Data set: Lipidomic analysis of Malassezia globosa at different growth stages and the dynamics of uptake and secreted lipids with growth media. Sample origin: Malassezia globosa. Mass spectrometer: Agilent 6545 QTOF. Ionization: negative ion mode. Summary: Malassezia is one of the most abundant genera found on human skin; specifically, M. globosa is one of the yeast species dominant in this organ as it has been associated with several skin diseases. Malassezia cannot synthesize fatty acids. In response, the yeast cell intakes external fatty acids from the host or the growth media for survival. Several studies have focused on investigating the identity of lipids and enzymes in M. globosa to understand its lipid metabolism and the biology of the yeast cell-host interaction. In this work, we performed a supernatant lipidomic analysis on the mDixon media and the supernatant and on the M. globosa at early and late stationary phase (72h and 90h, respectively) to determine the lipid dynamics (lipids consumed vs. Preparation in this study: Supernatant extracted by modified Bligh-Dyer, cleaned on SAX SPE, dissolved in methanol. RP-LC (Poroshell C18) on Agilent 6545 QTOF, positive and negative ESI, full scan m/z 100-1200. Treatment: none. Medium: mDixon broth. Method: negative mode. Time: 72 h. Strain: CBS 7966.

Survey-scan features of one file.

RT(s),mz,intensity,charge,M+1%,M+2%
1666,219.030,1.3e3,-,-,-
1668,206.013,9.7e2,-,-,-
1669,132.924,8.4e2,-,-,-
1670,223.021,1.7e3,-,-,-
1671,116.928,8.7e2,-,-,-
1671,263.037,8.6e2,-,-,-
1672,223.026,9.5e2,-,-,-
1673,105.018,9.8e2,-,-,-
1673,214.832,9.5e2,-,-,-
1674,127.897,1.0e3,-,-,-
1674,227.793,8.7e2,-,-,-
1675,107.025,1.6e3,-,-,-
1675,165.041,1.4e3,-,-,-
1675,116.026,1.1e3,-,-,-
1675,180.923,1.1e3,-,-,-
1677,223.021,1.4e3,-,-,-
1677,248.023,8.4e2,-,-,-
1678,222.023,1.6e3,-,-,-
1679,132.879,8.8e2,-,-,-
1680,134.877,9.5e2,-,-,-
1680,223.025,8.3e2,-,-,-
1683,207.010,1.0e3,-,-,-
1684,187.839,8.3e2,-,-,-
1684,132.923,1.0e3,-,-,-
1685,204.014,9.2e2,-,-,-
1686,225.795,1.3e3,-,-,-
1686,174.828,1.0e3,-,-,-
1686,155.874,1.3e3,-,-,-
1686,189.837,8.7e2,-,-,-
1686,221.801,1.7e3,-,-,-
1688,157.872,1.2e3,-,-,-
1688,134.877,8.7e2,-,-,-
1690,119.025,1.1e3,-,-,-
1691,138.860,1.0e3,-,-,-
1691,105.017,8.4e2,-,-,-
1692,205.013,1.4e3,-,-,-
1692,107.025,1.4e3,-,-,-
1694,232.763,8.6e2,-,-,-
1695,207.010,1.1e3,-,-,-
1695,173.829,9.9e2,-,-,-
